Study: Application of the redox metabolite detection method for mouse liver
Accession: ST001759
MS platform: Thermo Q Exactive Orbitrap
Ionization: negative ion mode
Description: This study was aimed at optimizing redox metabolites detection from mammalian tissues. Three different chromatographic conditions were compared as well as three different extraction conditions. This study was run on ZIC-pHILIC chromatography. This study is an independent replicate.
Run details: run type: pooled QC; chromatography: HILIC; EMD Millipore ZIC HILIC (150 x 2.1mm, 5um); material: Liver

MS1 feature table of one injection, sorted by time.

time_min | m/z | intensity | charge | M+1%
6.67 | 318.966 | 4.0e4 | - | -
6.69 | 294.994 | 1.6e5 | - | -
6.69 | 416.947 | 1.1e5 | - | -
6.69 | 229.987 | 9.4e4 | - | -
6.69 | 426.938 | 8.6e4 | - | -
6.69 | 391.033 | 5.0e4 | - | -
6.69 | 260.993 | 4.8e4 | - | -
6.69 | 350.975 | 4.4e4 | - | -
6.69 | 152.981 | 4.2e4 | - | -
6.69 | 293.997 | 3.8e4 | - | -
6.69 | 217.108 | 3.4e4 | - | -
6.69 | 372.971 | 3.1e4 | - | -
6.69 | 131.024 | 3.1e4 | - | -
6.69 | 125.900 | 3.0e4 | - | -
6.69 | 165.997 | 2.9e4 | - | -
6.71 | 586.993 | 2.9e4 | - | -
6.72 | 93.019 | 3.8e4 | - | -
6.74 | 252.994 | 5.5e4 | - | -
6.74 | 151.032 | 3.3e4 | - | -
6.77 | 149.046 | 4.8e4 | - | -
6.79 | 121.030 | 3.3e5 | - | -
6.79 | 259.130 | 1.4e5 | - | -
6.79 | 243.062 | 1.3e5 | - | -
6.79 | 325.042 | 1.3e5 | 1 | 11
6.79 | 183.968 | 5.6e4 | - | -
6.81 | 258.985 | 6.6e4 | - | -
6.81 | 289.029 | 4.3e4 | - | -
6.82 | 306.986 | 2.8e5 | 1 | 16
6.82 | 100.986 | 2.4e5 | - | -
6.82 | 213.001 | 1.5e5 | - | -
6.82 | 333.019 | 1.0e5 | 1 | 19
6.82 | 115.004 | 9.3e4 | - | -
6.82 | 152.023 | 9.3e4 | - | -
6.82 | 416.948 | 6.9e4 | - | -
6.82 | 229.987 | 4.1e4 | - | -
6.82 | 93.019 | 3.8e4 | - | -
6.82 | 166.023 | 3.1e4 | - | -
6.82 | 350.976 | 3.0e4 | - | -
6.84 | 116.072 | 3.3e5 | - | -
6.84 | 108.020 | 5.3e4 | - | -
6.84 | 151.033 | 4.5e4 | - | -
6.84 | 146.082 | 3.5e4 | - | -
6.84 | 174.012 | 2.7e4 | - | -
6.87 | 151.021 | 3.5e4 | - | -
6.89 | 149.097 | 3.9e4 | - | -
6.89 | 320.896 | 3.9e4 | - | -
6.89 | 221.182 | 3.2e4 | - | -
6.92 | 187.098 | 7.5e4 | - | -
6.94 | 426.938 | 1.2e5 | - | -
6.94 | 416.948 | 9.4e4 | - | -
6.94 | 259.985 | 7.7e4 | - | -
6.94 | 260.993 | 5.4e4 | - | -
6.94 | 259.977 | 3.8e4 | - | -
6.94 | 362.994 | 3.3e4 | - | -
6.94 | 350.976 | 3.0e4 | - | -
6.94 | 276.988 | 2.9e4 | - | -
6.94 | 111.009 | 1.8e5 | - | -
6.94 | 173.057 | 1.5e5 | - | -
6.94 | 152.996 | 6.7e4 | - | -
6.94 | 364.992 | 6.6e4 | - | -
6.94 | 229.987 | 3.9e4 | - | -
6.94 | 220.936 | 3.2e4 | - | -
6.94 | 415.010 | 3.0e4 | - | -
6.94 | 180.990 | 2.8e4 | - | -
6.97 | 206.950 | 7.6e4 | - | -
6.97 | 244.906 | 4.7e4 | - | -
6.97 | 184.968 | 4.2e4 | - | -
6.97 | 93.019 | 4.0e4 | - | -
6.97 | 122.033 | 3.3e4 | - | -
6.97 | 151.077 | 3.0e4 | - | -
6.99 | 162.961 | 8.2e4 | - | -
6.99 | 156.943 | 7.5e4 | - | -
6.99 | 258.921 | 5.5e4 | - | -
6.99 | 298.914 | 4.1e4 | - | -
6.99 | 94.993 | 3.2e4 | - | -
6.99 | 144.976 | 3.0e4 | - | -
6.99 | 310.878 | 2.9e4 | - | -
6.99 | 312.914 | 2.7e4 | - | -
7.02 | 105.019 | 2.3e5 | - | -
7.02 | 294.904 | 4.2e4 | - | -
7.02 | 128.072 | 4.1e4 | - | -
7.02 | 175.073 | 3.4e4 | - | -
7.02 | 194.940 | 3.2e4 | - | -
7.02 | 302.089 | 2.8e4 | - | -
7.02 | 106.996 | 2.8e4 | - | -
7.04 | 416.948 | 1.5e5 | 1 | 19
7.04 | 260.993 | 1.3e5 | - | -
7.04 | 426.938 | 1.2e5 | - | -
7.04 | 317.975 | 7.0e4 | - | -
7.04 | 229.987 | 6.3e4 | - | -
7.04 | 350.976 | 6.2e4 | - | -
7.04 | 276.988 | 5.4e4 | - | -
7.04 | 364.992 | 4.8e4 | - | -
7.04 | 456.940 | 4.8e4 | - | -
7.04 | 362.994 | 3.6e4 | - | -
7.04 | 343.967 | 3.5e4 | - | -
7.04 | 275.979 | 3.4e4 | - | -
7.04 | 321.985 | 3.1e4 | - | -
7.04 | 275.013 | 2.9e4 | - | -
7.04 | 366.081 | 1.9e5 | - | -
7.04 | 117.075 | 1.1e5 | - | -
7.04 | 122.968 | 1.1e5 | - | -
7.04 | 96.978 | 1.0e5 | - | -
7.04 | 140.978 | 8.3e4 | - | -
7.04 | 159.030 | 3.7e4 | - | -
7.07 | 100.986 | 2.3e5 | - | -
7.07 | 228.932 | 1.3e5 | - | -
7.07 | 122.086 | 6.9e4 | - | -
7.07 | 223.134 | 3.1e4 | - | -
7.10 | 172.958 | 1.9e5 | - | -
7.10 | 302.161 | 8.6e4 | - | -
7.10 | 204.913 | 7.6e4 | - | -
7.10 | 159.066 | 5.0e4 | - | -
7.10 | 182.537 | 4.7e4 | - | -
7.10 | 254.034 | 3.6e4 | - | -
7.10 | 173.082 | 3.3e4 | - | -
7.10 | 152.035 | 3.1e4 | - | -
7.12 | 177.041 | 1.5e5 | 1 | 9
7.12 | 99.009 | 1.5e5 | - | -
7.12 | 188.940 | 1.3e5 | - | -
7.12 | 198.954 | 6.2e4 | - | -
7.12 | 334.897 | 3.6e4 | - | -
7.15 | 154.948 | 6.2e4 | - | -
7.15 | 103.999 | 5.6e4 | - | -
7.16 | 426.938 | 1.9e5 | - | -
7.16 | 416.948 | 1.7e5 | 1 | 19
7.16 | 260.993 | 1.3e5 | 1 | 14
7.16 | 350.976 | 1.0e5 | - | -
7.16 | 362.994 | 7.2e4 | - | -
7.16 | 276.988 | 6.2e4 | - | -
7.16 | 456.940 | 5.7e4 | - | -
7.16 | 275.013 | 5.1e4 | - | -
7.16 | 343.968 | 3.9e4 | - | -
7.16 | 398.956 | 3.3e4 | - | -
7.17 | 229.987 | 1.4e5 | - | -
7.17 | 321.985 | 4.9e4 | - | -
7.17 | 273.976 | 3.1e4 | - | -
7.20 | 364.991 | 3.9e5 | - | -
7.20 | 447.018 | 9.9e4 | - | -
7.20 | 222.982 | 6.1e4 | - | -
7.20 | 415.010 | 5.2e4 | - | -
7.20 | 93.019 | 4.3e4 | - | -
7.20 | 164.955 | 4.2e4 | - | -
7.20 | 195.051 | 3.9e4 | - | -
7.20 | 277.145 | 3.7e4 | - | -
7.20 | 269.212 | 3.5e4 | - | -
7.20 | 96.970 | 3.2e4 | - | -
7.20 | 149.010 | 3.0e4 | - | -
7.20 | 136.975 | 2.8e4 | - | -
7.22 | 309.174 | 4.6e4 | - | -
7.22 | 806.137 | 7.4e4 | 1 | 28
7.22 | 455.098 | 4.0e4 | - | -
7.22 | 111.045 | 3.1e4 | - | -
7.22 | 123.057 | 3.0e4 | - | -
7.25 | 145.014 | 1.3e5 | - | -
7.25 | 302.055 | 5.7e4 | - | -
7.25 | 342.061 | 4.1e4 | - | -
7.27 | 282.085 | 1.5e5 | 1 | 12
7.27 | 275.013 | 3.6e5 | - | -
7.27 | 276.988 | 3.2e5 | - | -
7.27 | 362.994 | 3.0e5 | - | -
7.27 | 416.948 | 2.9e5 | 1 | 27
7.27 | 321.985 | 2.6e5 | - | -
7.27 | 275.980 | 2.6e5 | - | -
7.27 | 148.994 | 2.4e5 | - | -
7.27 | 303.975 | 2.1e5 | - | -
7.27 | 341.560 | 2.1e5 | - | -
7.27 | 122.991 | 2.0e5 | - | -
7.27 | 273.976 | 1.9e5 | - | -
7.27 | 586.993 | 1.8e5 | - | -
7.27 | 185.009 | 1.5e5 | - | -
7.27 | 398.956 | 1.3e5 | - | -
7.27 | 261.981 | 1.2e5 | - | -
7.27 | 254.698 | 1.1e5 | 3 | 34
7.27 | 123.999 | 9.4e4 | - | -
7.27 | 228.013 | 9.1e4 | - | -
7.27 | 274.000 | 8.2e4 | - | -
7.27 | 410.564 | 8.0e4 | 2 | 43
7.27 | 267.074 | 7.8e4 | - | -
7.27 | 456.940 | 7.6e4 | - | -
7.27 | 295.886 | 7.4e4 | - | -
7.27 | 182.010 | 6.2e4 | - | -
7.27 | 222.915 | 4.8e4 | - | -
7.27 | 343.968 | 4.8e4 | - | -
7.27 | 221.182 | 4.6e4 | - | -
7.27 | 255.089 | 4.5e4 | - | -
7.27 | 288.918 | 4.4e4 | - | -
7.27 | 222.982 | 3.8e4 | - | -
7.27 | 117.056 | 3.8e4 | - | -
7.27 | 163.040 | 3.5e4 | - | -
7.27 | 298.047 | 3.4e4 | - | -
7.27 | 372.957 | 3.3e4 | - | -
7.27 | 227.045 | 3.2e4 | - | -
7.27 | 346.055 | 3.2e4 | - | -
7.27 | 822.139 | 3.1e4 | - | -
7.27 | 180.034 | 3.0e4 | - | -
7.27 | 133.066 | 2.9e4 | - | -
7.27 | 236.105 | 2.9e4 | - | -
7.27 | 145.062 | 2.8e4 | - | -
7.29 | 661.122 | 7.5e4 | - | -
7.30 | 441.057 | 1.6e5 | 2 | 53
7.30 | 106.023 | 7.4e4 | - | -
7.30 | 208.993 | 6.8e4 | - | -
7.30 | 883.126 | 5.7e4 | - | -
7.30 | 185.082 | 4.7e4 | - | -
7.32 | 297.047 | 2.5e5 | - | -
7.32 | 219.032 | 2.0e5 | - | -
7.32 | 298.943 | 7.4e4 | - | -
7.32 | 279.036 | 5.5e4 | - | -
7.32 | 458.903 | 5.3e4 | - | -
7.32 | 371.067 | 5.0e4 | - | -
7.32 | 218.036 | 4.4e4 | - | -
7.32 | 220.936 | 3.4e4 | - | -
7.32 | 514.285 | 3.3e4 | - | -
7.35 | 179.056 | 8.3e4 | - | -
7.35 | 119.035 | 5.4e4 | - | -
7.35 | 149.046 | 5.3e4 | - | -
7.37 | 330.047 | 6.1e4 | - | -
7.37 | 451.042 | 4.1e4 | - | -
7.37 | 684.130 | 3.5e4 | - | -
7.37 | 149.010 | 3.4e4 | - | -
7.39 | 265.074 | 5.4e4 | - | -
7.40 | 416.948 | 1.2e5 | - | -
7.40 | 260.993 | 8.8e4 | - | -
7.40 | 229.987 | 8.5e4 | - | -
7.40 | 350.976 | 5.4e4 | - | -
7.40 | 110.991 | 3.9e4 | - | -
7.40 | 456.940 | 3.8e4 | - | -
7.40 | 137.025 | 3.6e4 | - | -
7.40 | 143.035 | 3.1e4 | - | -
7.40 | 297.244 | 2.8e4 | - | -
7.42 | 121.030 | 3.6e5 | - | -
7.42 | 355.074 | 1.6e5 | 1 | 14
7.42 | 88.040 | 1.4e5 | - | -
7.42 | 554.069 | 1.0e5 | 1 | 24
7.42 | 267.109 | 5.7e4 | - | -
7.42 | 151.996 | 4.7e4 | - | -
7.42 | 164.058 | 4.4e4 | - | -
7.42 | 232.925 | 3.4e4 | - | -
7.42 | 141.019 | 3.1e4 | - | -
7.45 | 586.097 | 2.4e5 | 1 | 21
7.45 | 202.049 | 1.3e5 | - | -
7.45 | 292.544 | 1.1e5 | - | -
7.45 | 308.013 | 4.1e4 | - | -
7.45 | 255.110 | 3.6e4 | - | -
7.47 | 242.041 | 6.5e4 | - | -
7.47 | 236.005 | 5.9e4 | - | -
7.47 | 120.070 | 4.3e4 | - | -
7.47 | 162.041 | 3.6e4 | - | -
7.47 | 191.989 | 3.1e4 | - | -
7.50 | 190.094 | 1.2e5 | - | -
7.50 | 131.046 | 4.0e4 | - | -
7.50 | 187.109 | 4.0e4 | - | -
7.50 | 345.043 | 3.4e4 | - | -
7.50 | 168.078 | 2.9e4 | - | -
7.50 | 220.936 | 2.8e4 | - | -
7.50 | 195.051 | 2.8e4 | - | -
7.52 | 190.036 | 3.8e5 | - | -
7.52 | 151.061 | 3.3e5 | 1 | 6
7.52 | 163.113 | 3.6e4 | - | -
7.52 | 116.929 | 3.5e4 | - | -
7.52 | 122.033 | 3.5e4 | - | -
7.52 | 148.033 | 3.3e4 | - | -
7.52 | 184.968 | 3.3e4 | - | -
7.52 | 212.076 | 3.0e4 | - | -
7.52 | 169.850 | 2.9e4 | - | -
7.54 | 257.982 | 3.9e5 | - | -
7.54 | 259.985 | 6.0e4 | - | -
7.55 | 216.099 | 1.4e5 | - | -
7.55 | 305.051 | 1.3e5 | 1 | 14
7.55 | 298.943 | 9.8e4 | - | -
7.55 | 261.062 | 9.3e4 | - | -
7.55 | 300.040 | 7.7e4 | - | -
7.55 | 151.997 | 7.5e4 | - | -
7.57 | 174.013 | 5.4e4 | - | -
7.57 | 155.072 | 4.0e4 | - | -
7.57 | 299.064 | 2.9e4 | - | -
7.60 | 130.015 | 3.4e5 | 1 | 5
7.60 | 341.833 | 5.5e4 | - | -
7.60 | 93.019 | 4.0e4 | - | -
7.60 | 339.835 | 4.0e4 | - | -
7.60 | 254.933 | 3.6e4 | - | -
7.60 | 252.935 | 3.5e4 | - | -
7.60 | 183.103 | 3.4e4 | - | -
7.60 | 144.067 | 3.0e4 | - | -
7.62 | 270.946 | 3.3e5 | 1 | 8
7.62 | 379.007 | 3.8e4 | - | -
7.62 | 422.997 | 3.4e4 | - | -
7.62 | 133.014 | 3.4e4 | - | -
7.65 | 169.992 | 2.5e5 | - | -
7.65 | 152.989 | 1.9e5 | - | -
7.65 | 364.991 | 1.8e5 | - | -
7.65 | 138.986 | 1.5e5 | - | -
7.65 | 260.993 | 1.3e5 | - | -
7.65 | 229.987 | 1.1e5 | - | -
7.65 | 562.995 | 9.6e4 | - | -
7.65 | 276.987 | 9.1e4 | - | -
7.65 | 350.976 | 7.4e4 | - | -
7.65 | 416.143 | 6.5e4 | - | -
7.65 | 155.000 | 6.2e4 | - | -
7.65 | 155.993 | 6.0e4 | - | -
7.65 | 78.919 | 5.9e4 | - | -
7.65 | 178.992 | 4.8e4 | - | -
7.65 | 321.985 | 4.2e4 | - | -
7.65 | 275.013 | 4.0e4 | - | -
7.65 | 122.991 | 3.8e4 | - | -
7.65 | 343.968 | 3.4e4 | - | -
7.67 | 416.948 | 1.6e5 | - | -
7.67 | 426.937 | 1.4e5 | - | -
7.67 | 456.940 | 4.6e4 | - | -
7.67 | 220.147 | 3.9e4 | - | -
7.67 | 159.066 | 3.8e4 | - | -
7.67 | 199.098 | 3.4e4 | - | -
7.67 | 287.052 | 3.0e4 | - | -
7.67 | 298.943 | 2.9e4 | - | -
7.70 | 88.004 | 1.3e5 | - | -
7.70 | 80.917 | 7.1e4 | - | -
7.70 | 297.883 | 6.0e4 | - | -
7.70 | 380.047 | 3.8e4 | - | -
7.70 | 125.900 | 3.6e4 | - | -
7.70 | 376.051 | 2.9e4 | - | -
7.72 | 189.003 | 2.0e5 | - | -
7.72 | 129.092 | 1.7e5 | - | -
7.72 | 176.817 | 3.4e4 | - | -
7.75 | 178.815 | 4.5e4 | - | -
7.75 | 185.007 | 3.4e4 | - | -
7.75 | 167.028 | 3.2e4 | - | -
7.75 | 180.926 | 3.2e4 | - | -
7.75 | 362.986 | 3.1e4 | - | -
7.75 | 220.083 | 3.0e4 | - | -
7.77 | 260.993 | 3.8e5 | - | -
7.77 | 426.937 | 3.0e5 | 1 | 21
7.77 | 350.976 | 2.3e5 | - | -
7.77 | 562.995 | 1.5e5 | - | -
7.77 | 416.947 | 1.1e5 | - | -
7.77 | 275.013 | 6.8e4 | - | -
7.77 | 277.943 | 4.5e4 | - | -
7.77 | 584.977 | 3.6e4 | - | -
7.77 | 357.032 | 9.0e4 | - | -
7.77 | 247.994 | 3.6e4 | - | -
7.77 | 208.935 | 3.2e4 | - | -
7.79 | 336.054 | 7.1e4 | - | -
7.79 | 246.962 | 3.4e4 | - | -
7.80 | 363.038 | 3.6e4 | - | -
7.80 | 226.977 | 3.4e4 | - | -
7.80 | 122.991 | 3.4e4 | - | -
7.80 | 167.015 | 3.1e4 | - | -
7.80 | 165.997 | 3.0e4 | - | -
7.80 | 110.991 | 2.9e4 | - | -
7.80 | 123.009 | 2.9e4 | - | -
7.82 | 208.986 | 1.4e5 | - | -
7.82 | 220.984 | 9.4e4 | - | -
7.82 | 330.131 | 8.0e4 | - | -
7.82 | 226.013 | 6.5e4 | - | -
7.82 | 210.983 | 6.2e4 | - | -
7.82 | 288.146 | 5.5e4 | - | -
7.82 | 159.078 | 3.0e4 | - | -
7.85 | 353.036 | 1.4e5 | - | -
7.85 | 201.113 | 3.7e4 | - | -
7.85 | 116.035 | 3.3e4 | - | -
7.85 | 124.015 | 2.9e4 | - | -
7.87 | 355.053 | 2.3e5 | - | -
7.87 | 349.040 | 1.1e5 | - | -
7.87 | 266.999 | 3.9e4 | - | -
7.87 | 132.868 | 2.1e5 | - | -
7.87 | 99.009 | 1.9e5 | - | -
7.87 | 359.049 | 1.2e5 | - | -
7.87 | 224.980 | 1.1e5 | - | -
7.87 | 168.019 | 1.0e5 | - | -
7.87 | 228.000 | 9.8e4 | - | -
7.87 | 96.978 | 9.7e4 | - | -
7.87 | 334.047 | 7.1e4 | - | -
7.87 | 369.100 | 6.1e4 | - | -
7.87 | 336.046 | 5.6e4 | - | -
7.87 | 125.900 | 4.1e4 | - | -
7.87 | 173.082 | 3.8e4 | - | -
7.87 | 113.061 | 3.1e4 | - | -
7.87 | 221.183 | 3.0e4 | - | -
7.87 | 373.064 | 2.9e4 | - | -
7.89 | 426.939 | 8.7e4 | - | -
7.89 | 337.059 | 7.4e4 | - | -
7.89 | 364.992 | 6.9e4 | - | -
7.89 | 260.993 | 5.7e4 | - | -
7.89 | 416.949 | 4.8e4 | - | -
7.89 | 562.996 | 4.6e4 | - | -
7.89 | 298.944 | 3.8e4 | - | -
7.90 | 163.030 | 3.1e5 | - | -
7.90 | 167.014 | 2.1e5 | - | -
7.90 | 163.018 | 1.6e5 | - | -
7.90 | 222.099 | 1.2e5 | - | -
7.90 | 305.082 | 9.2e4 | - | -
7.90 | 201.052 | 7.2e4 | - | -
7.90 | 167.031 | 5.6e4 | - | -
7.90 | 227.003 | 5.6e4 | - | -
7.90 | 163.035 | 4.6e4 | - | -
7.90 | 229.987 | 4.0e4 | - | -
7.90 | 160.992 | 3.0e4 | - | -
7.92 | 306.052 | 2.0e5 | - | -
7.92 | 303.059 | 2.4e5 | 1 | 12
7.92 | 404.058 | 1.9e5 | 2 | 34
